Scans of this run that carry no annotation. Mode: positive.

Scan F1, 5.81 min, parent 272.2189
strong (>30%): 90.0549
medium (5-30%): 235.2162 228.1305 199.0955 183.1765 149.1307
weak (<5%): 255.0885 191.0872

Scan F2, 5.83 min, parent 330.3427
strong (>30%): 330.3389
medium (5-30%): 293.2598 269.2585 268.2570 203.1775 165.0603 106.0523 97.0974 91.0507
weak (<5%): 328.3436

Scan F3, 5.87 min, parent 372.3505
strong (>30%): 336.3264
medium (5-30%): 355.3334 339.7502 338.3368 337.3365 335.7230 318.3124 304.3011 244.9227 137.1273

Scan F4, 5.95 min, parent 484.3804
strong (>30%): 469.3752 467.3566 240.2253 229.2117 141.1592 133.0907 91.0760
medium (5-30%): 313.1939 229.1619 99.1189

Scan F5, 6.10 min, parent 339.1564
strong (>30%): 339.1579
medium (5-30%): 330.0959 279.2323
weak (<5%): 262.2753

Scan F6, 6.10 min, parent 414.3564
strong (>30%): 414.3613 369.1599
medium (5-30%): 387.1793 371.1902 318.1585 310.2953 309.2836 233.0170 190.9552 133.1087

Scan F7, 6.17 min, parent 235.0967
strong (>30%): 86.0974
medium (5-30%): 230.8711 212.9642 206.9840 177.0720 137.0592 125.0337 119.0498

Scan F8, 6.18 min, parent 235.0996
strong (>30%): 235.0983 86.0965
medium (5-30%): 233.2574 221.1469 132.9203 119.0560 87.1017

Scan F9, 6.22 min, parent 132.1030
strong (>30%): 132.1023 86.0953
medium (5-30%): 105.8757

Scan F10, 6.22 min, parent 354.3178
strong (>30%): 354.3177 349.3231 331.3033 313.2945 131.0884
medium (5-30%): 307.1324 293.1427 222.0564 167.1255 103.0755

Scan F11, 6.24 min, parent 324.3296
strong (>30%): 322.1618 294.3258 285.2765 263.0688 95.0879 93.0718

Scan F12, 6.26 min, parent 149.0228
strong (>30%): 149.0240
medium (5-30%): 109.1002

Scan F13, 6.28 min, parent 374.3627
strong (>30%): 374.3662
medium (5-30%): 372.2729 356.3605 356.2846 355.2823 339.3408 338.3452 263.1805 240.1938 238.1459

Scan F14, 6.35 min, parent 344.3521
strong (>30%): 344.3566 326.3345
medium (5-30%): 327.3449 325.3402 308.3134 296.3231 247.2429 217.0244 163.0667 137.0608

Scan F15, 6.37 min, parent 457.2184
strong (>30%): 393.1581 339.1751 307.1929 265.1516 231.0585 221.1315
medium (5-30%): 412.2497 377.3216 169.1065

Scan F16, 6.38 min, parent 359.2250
strong (>30%): 339.3577 323.1522 319.2641 298.2426 279.1649 102.0536

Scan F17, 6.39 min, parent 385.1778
strong (>30%): 385.1759
medium (5-30%): 367.2858 345.2155 345.1727 325.3188 325.2258 314.3075 168.0540 101.0601 97.1076

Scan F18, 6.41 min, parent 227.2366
strong (>30%): 205.0143 191.1762 186.9559 171.1184 168.0397 165.1228 136.1203 125.1324 121.1036
medium (5-30%): 155.1351

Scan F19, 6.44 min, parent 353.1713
strong (>30%): 353.1760 331.3023
medium (5-30%): 349.3168 329.3051 318.1811 313.3039 261.2262 149.1059

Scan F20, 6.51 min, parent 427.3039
strong (>30%): 427.3070 324.3265
medium (5-30%): 411.3166 408.3345 374.2596 325.3296 286.3588 259.1903 252.0952 134.0901

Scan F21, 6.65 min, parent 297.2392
strong (>30%): 297.2387
weak (<5%): 281.3008 237.0075 221.1812 141.1263 127.1059 85.1005

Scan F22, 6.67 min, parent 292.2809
strong (>30%): 275.2579 107.0703
medium (5-30%): 276.2722 257.2571 161.1364 157.0488 155.1264 108.0760
weak (<5%): 266.9127

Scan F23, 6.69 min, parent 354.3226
strong (>30%): 354.3192 331.3041
medium (5-30%): 332.3011 313.2936 253.2562 132.0540 117.0729 113.1274 103.0579 79.0222

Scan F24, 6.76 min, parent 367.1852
strong (>30%): 367.1866
medium (5-30%): 157.1023

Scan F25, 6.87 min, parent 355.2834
strong (>30%): 355.2786 337.2745 331.3018 263.2324
medium (5-30%): 338.2917 332.3102 313.2894 176.1663 163.1429 93.0658

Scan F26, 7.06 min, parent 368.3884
strong (>30%): 368.3929
medium (5-30%): 366.3030 338.3852 308.3389 268.2533 200.1194 93.0673
weak (<5%): 351.3874 340.3810 309.7070

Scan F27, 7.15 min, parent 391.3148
strong (>30%): 389.3968 331.2823 313.2717 240.2340 239.2363
medium (5-30%): 314.2741 251.1821 221.2217 151.1456 95.0844

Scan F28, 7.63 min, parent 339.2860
strong (>30%): 339.2855

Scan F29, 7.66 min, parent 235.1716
strong (>30%): 176.0965 86.0978
medium (5-30%): 217.1013

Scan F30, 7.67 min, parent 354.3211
strong (>30%): 331.3017
medium (5-30%): 344.2678 332.3073 314.3030 313.2893 295.2682 121.0607 117.0711 95.0159 77.0064

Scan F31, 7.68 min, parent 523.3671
strong (>30%): 523.3607
medium (5-30%): 521.3428
weak (<5%): 507.4319 467.2800 419.1542 339.2894 335.2601 314.2764 313.2698 257.2472

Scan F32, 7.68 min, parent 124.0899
strong (>30%): 124.0856
medium (5-30%): 124.0342 123.0956

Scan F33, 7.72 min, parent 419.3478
strong (>30%): 359.3107 342.3115 341.3096 267.2685
medium (5-30%): 417.1628 343.3150 303.2844 268.2614 249.2570 139.1496

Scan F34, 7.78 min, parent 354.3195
strong (>30%): 354.3188 331.3030
medium (5-30%): 349.3160 332.3077 313.2960 147.0890 131.0880 117.0743 113.0793 95.0894

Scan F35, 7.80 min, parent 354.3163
strong (>30%): 354.3179 332.3056 331.2992
medium (5-30%): 349.3078 313.2934 177.0878 131.0888 117.0769 113.0806 97.0427

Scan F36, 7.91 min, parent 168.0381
strong (>30%): 168.0378 151.0098
medium (5-30%): 152.0066 150.0616 127.1064

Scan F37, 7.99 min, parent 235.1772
strong (>30%): 235.1794
medium (5-30%): 86.0979
weak (<5%): 177.0588 87.0979

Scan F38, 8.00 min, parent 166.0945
strong (>30%): 166.0977
medium (5-30%): 124.0858
weak (<5%): 120.0808

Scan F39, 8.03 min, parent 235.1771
strong (>30%): 235.1799
medium (5-30%): 86.0957
weak (<5%): 87.0998

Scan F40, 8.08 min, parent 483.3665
strong (>30%): 483.3656
medium (5-30%): 208.0780
weak (<5%): 481.3652 467.4118 327.2381 229.1411 227.1777 209.0832 133.1058 112.0816

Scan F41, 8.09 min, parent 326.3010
strong (>30%): 285.2769 267.2651
medium (5-30%): 303.2912 286.2834 268.2687 125.0939 109.1012 103.0750
weak (<5%): 131.1080 121.1056

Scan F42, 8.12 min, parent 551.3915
strong (>30%): 551.3856
medium (5-30%): 549.3793 422.2393 333.1813 201.0988 177.1131 168.0376 133.0872 112.1135 89.0628

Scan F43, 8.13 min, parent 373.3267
strong (>30%): 311.2945
medium (5-30%): 312.2992 285.2668 267.2683 151.1519 136.1218
weak (<5%): 371.3347 307.9896 205.1862 186.0490

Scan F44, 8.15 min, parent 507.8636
strong (>30%): 207.1330 177.1084 133.0946 117.0903
medium (5-30%): 499.3444 444.3063 358.2783 342.3439 297.3196 276.1590

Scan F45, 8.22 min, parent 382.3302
strong (>30%): 382.3329
medium (5-30%): 130.0518
weak (<5%): 380.2152 362.9005 235.2059 185.1494 182.9619 163.1150 139.1491 109.0972

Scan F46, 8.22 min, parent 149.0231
strong (>30%): 149.0230
medium (5-30%): 121.0338

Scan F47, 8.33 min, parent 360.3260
strong (>30%): 341.2885 293.1476 268.2580 267.2670 264.1289 218.0737 99.0499

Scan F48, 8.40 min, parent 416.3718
strong (>30%): 309.2769
medium (5-30%): 414.4354 400.3483 399.3512 397.4307 310.2792 265.2554 263.2292 157.0950 117.0906

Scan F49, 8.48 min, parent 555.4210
strong (>30%): 555.4224
medium (5-30%): 553.4068 552.4905 280.2616
weak (<5%): 537.4405 314.2816 269.9874 225.1086 139.0530 105.0700

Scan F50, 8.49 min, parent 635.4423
strong (>30%): 633.4321 632.4617 225.0724 212.0994 211.0912
medium (5-30%): 617.4568 411.3663 261.2255 209.0749 126.1325

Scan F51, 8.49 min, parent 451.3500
strong (>30%): 451.3479
medium (5-30%): 448.3596 269.1531 211.1313 191.1800 190.0967 121.1015 115.0699
weak (<5%): 322.1470 211.1652

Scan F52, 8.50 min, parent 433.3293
strong (>30%): 433.3287
medium (5-30%): 431.3789 430.3752 149.0583
weak (<5%): 414.3891 413.3987 365.2739 251.1992 150.0564 127.0725

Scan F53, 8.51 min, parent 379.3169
strong (>30%): 379.3143 377.2993
medium (5-30%): 329.1770 279.1145 222.1230 213.1126 179.0817 171.0628 117.0994 94.0661

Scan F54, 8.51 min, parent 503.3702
strong (>30%): 503.3698
medium (5-30%): 501.3622 419.2247 415.3429 363.1618 291.0768 251.0471 219.1004 171.1330 109.0292

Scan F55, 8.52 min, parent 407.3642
strong (>30%): 405.3690 405.3259 405.2231 255.2086 203.1797 177.1765 95.0874
medium (5-30%): 348.3261 230.1963 121.0967

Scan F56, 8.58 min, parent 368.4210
strong (>30%): 368.4243
medium (5-30%): 199.9654
weak (<5%): 352.3597 350.3416 327.2527 312.1333 267.2666 238.0942 213.1670 165.9745

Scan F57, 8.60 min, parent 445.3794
strong (>30%): 171.1394
medium (5-30%): 417.3837 289.2845 227.1958 210.1894 177.1655 175.1495 172.1344 111.0769 97.0985

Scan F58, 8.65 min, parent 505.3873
strong (>30%): 505.3799 84.0587
medium (5-30%): 435.2393 388.2864 283.2667 269.2886 235.1843 163.0712 127.0816 111.0557

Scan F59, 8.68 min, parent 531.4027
strong (>30%): 327.2508
medium (5-30%): 513.3953 493.3383 329.2564 328.2578 127.1093 97.1020
weak (<5%): 329.2296 328.0368 274.2301

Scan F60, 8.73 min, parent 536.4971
strong (>30%): 536.5048 298.2736 280.2600
medium (5-30%): 518.5140 308.2975 282.2712 263.2365 262.2486 256.2645 165.0851

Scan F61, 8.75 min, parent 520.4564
strong (>30%): 171.1348
medium (5-30%): 520.4505 263.2020 249.1514 236.1231 191.1166 189.1147 172.1384
weak (<5%): 463.3671 173.0949

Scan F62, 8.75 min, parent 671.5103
strong (>30%): 671.5063
weak (<5%): 411.3589 257.1955 233.1772 221.1339 203.1397 201.1789 199.1736 175.1299 102.1015

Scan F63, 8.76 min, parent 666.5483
strong (>30%): 666.5521 171.1370
medium (5-30%): 663.4881 411.3612 199.1748 172.1432
weak (<5%): 365.2783 321.2438 184.1091 115.0720

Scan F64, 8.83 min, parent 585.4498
strong (>30%): 412.3624 411.3602
medium (5-30%): 583.4525 413.3576
weak (<5%): 398.3574 397.3627 397.3429 244.1787

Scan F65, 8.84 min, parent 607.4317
strong (>30%): 607.4349 171.1367
medium (5-30%): 605.4485 411.3555 355.2835 309.1670 249.2532 207.1415 183.1029 101.0996

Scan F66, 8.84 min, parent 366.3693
strong (>30%): 349.3418 225.1637 195.1794 184.1664 163.1103 157.1108 142.1277 117.0952 100.0808 93.0687

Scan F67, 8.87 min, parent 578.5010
strong (>30%): 578.5035 171.1364
medium (5-30%): 561.4831 308.2992 296.2708 199.1706 189.1742 172.1425 123.0415 117.0913

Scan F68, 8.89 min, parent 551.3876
strong (>30%): 551.3837 439.2631 327.1392 215.0145
medium (5-30%): 549.4312 440.2743 299.3095 244.2639 216.0191 203.1392

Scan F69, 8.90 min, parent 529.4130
strong (>30%): 194.0434 193.0345 175.0251 147.0293
medium (5-30%): 417.2903 233.1111 199.1704 178.0886 169.1880 167.1419

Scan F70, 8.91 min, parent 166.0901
strong (>30%): 149.0760 148.0883 124.0883 85.0443
medium (5-30%): 151.0160 83.0649

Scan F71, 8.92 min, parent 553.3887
strong (>30%): 553.3911 313.1814
medium (5-30%): 551.3889 327.1478 314.1794
weak (<5%): 551.6277 550.6274 538.5351 535.4782 263.2032

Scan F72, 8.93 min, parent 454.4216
strong (>30%): 255.2532 254.2448 244.2271 227.2206 226.2195 162.1404
medium (5-30%): 300.2884 282.2844 216.1894 101.0592

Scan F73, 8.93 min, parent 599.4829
strong (>30%): 599.4852 412.3649 411.3606
medium (5-30%): 413.3719 317.1694 295.1854 126.0648 124.0884
weak (<5%): 397.3452 211.0109

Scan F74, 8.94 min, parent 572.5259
strong (>30%): 572.5287 555.5170 554.5078 282.2773
medium (5-30%): 300.2866 283.2791 265.2404 264.2672 133.0878 117.0871

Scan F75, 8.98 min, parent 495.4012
strong (>30%): 495.3988
weak (<5%): 493.2191 398.3636 342.2170 318.8060 297.3020 270.3163 211.1315 195.1363 95.0510

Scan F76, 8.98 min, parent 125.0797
strong (>30%): 97.0745 84.0475

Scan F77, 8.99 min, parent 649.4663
strong (>30%): 649.4697 647.4787
medium (5-30%): 631.4810 412.3638 411.3589 321.1950 273.1525 247.2059 161.0962 81.0756

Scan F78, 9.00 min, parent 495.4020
strong (>30%): 495.4006
weak (<5%): 453.3325 426.7983 270.3122 211.1397 193.1228 191.1032 181.0816 172.1411 123.0779

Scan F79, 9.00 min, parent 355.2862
strong (>30%): 355.2852
weak (<5%): 353.3358 266.1201 199.0561 155.1447 127.1052 109.0973

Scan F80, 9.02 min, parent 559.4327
strong (>30%): 355.2828 327.2528
medium (5-30%): 557.4694 556.4614 521.3831 357.2836 356.2901 328.2579 127.1112 95.0857

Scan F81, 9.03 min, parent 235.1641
strong (>30%): 86.0975
medium (5-30%): 207.1560 191.1361 165.1100

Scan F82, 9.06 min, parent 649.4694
strong (>30%): 649.4668 646.4655 117.0926
medium (5-30%): 647.4980 488.3302 239.0896 235.1483 153.1523 151.1461 97.0647

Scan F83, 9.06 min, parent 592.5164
strong (>30%): 592.5147 171.1373
medium (5-30%): 590.6030 589.4648 261.2185 227.1993 199.1667 173.1155 172.1386 139.1476

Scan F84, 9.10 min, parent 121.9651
strong (>30%): 108.0524 103.9668

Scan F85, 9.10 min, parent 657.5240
strong (>30%): 657.5209
medium (5-30%): 655.5127 581.4476 413.3737 401.2284 233.1744
weak (<5%): 299.2025 237.1876 217.1090 133.0832

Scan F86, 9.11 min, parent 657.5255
strong (>30%): 657.5236
medium (5-30%): 655.5061 411.3596 277.1884 124.0868
weak (<5%): 621.4687 581.4651 417.3627 283.2723 183.1069

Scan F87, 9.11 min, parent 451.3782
strong (>30%): 451.3767
medium (5-30%): 449.2871 433.2191 283.2567 281.0568 274.8057 144.0721

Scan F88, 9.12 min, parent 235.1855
strong (>30%): 86.0952

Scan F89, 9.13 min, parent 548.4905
strong (>30%): 548.4922 171.1337
medium (5-30%): 545.4188 531.4813 531.4252 444.4153 291.1990 235.1321 210.1775 199.1734

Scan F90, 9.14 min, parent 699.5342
strong (>30%): 699.5373
medium (5-30%): 411.3554 407.2964 369.2301 367.2610 291.2172 233.1730 175.1314 173.1195 117.0891

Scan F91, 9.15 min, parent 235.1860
strong (>30%): 86.0962
medium (5-30%): 147.0114 87.1012

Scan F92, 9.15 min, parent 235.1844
strong (>30%): 235.1806
medium (5-30%): 86.0946

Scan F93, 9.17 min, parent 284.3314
strong (>30%): 284.3289
medium (5-30%): 284.1818
weak (<5%): 284.8030 284.1335

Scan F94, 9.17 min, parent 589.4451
strong (>30%): 589.4384
medium (5-30%): 587.5389 532.4966 293.1760 285.2536 282.2778 251.2458 250.2504 233.1771 225.2571

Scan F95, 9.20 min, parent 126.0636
strong (>30%): 126.0668
medium (5-30%): 110.0905

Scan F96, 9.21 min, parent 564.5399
strong (>30%): 564.5366 262.2550 209.1186
medium (5-30%): 549.4406 308.2892 283.2784 268.2656 263.2436 183.1011 149.1015

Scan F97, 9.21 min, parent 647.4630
strong (>30%): 647.4592 645.4709 171.1357
medium (5-30%): 567.3313 329.3128 227.2009 218.1435 199.1730 167.1205 117.0911

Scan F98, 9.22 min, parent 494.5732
strong (>30%): 494.5680
weak (<5%): 489.8084 381.2628 337.8120 227.2246 226.2117 211.1410 181.1264 177.1248 141.0934

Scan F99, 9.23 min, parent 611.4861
strong (>30%): 611.4851
weak (<5%): 609.4720 609.3458 608.5450 592.5399 536.4622 534.4488 292.1061 193.1175 133.0859

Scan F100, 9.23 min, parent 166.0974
strong (>30%): 166.0988
medium (5-30%): 125.0857 124.0863

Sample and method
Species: Homo sapiens
Acquired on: maXis
Preparation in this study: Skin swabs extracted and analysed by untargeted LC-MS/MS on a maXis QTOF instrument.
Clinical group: psoriasis
Material: skin swab
Data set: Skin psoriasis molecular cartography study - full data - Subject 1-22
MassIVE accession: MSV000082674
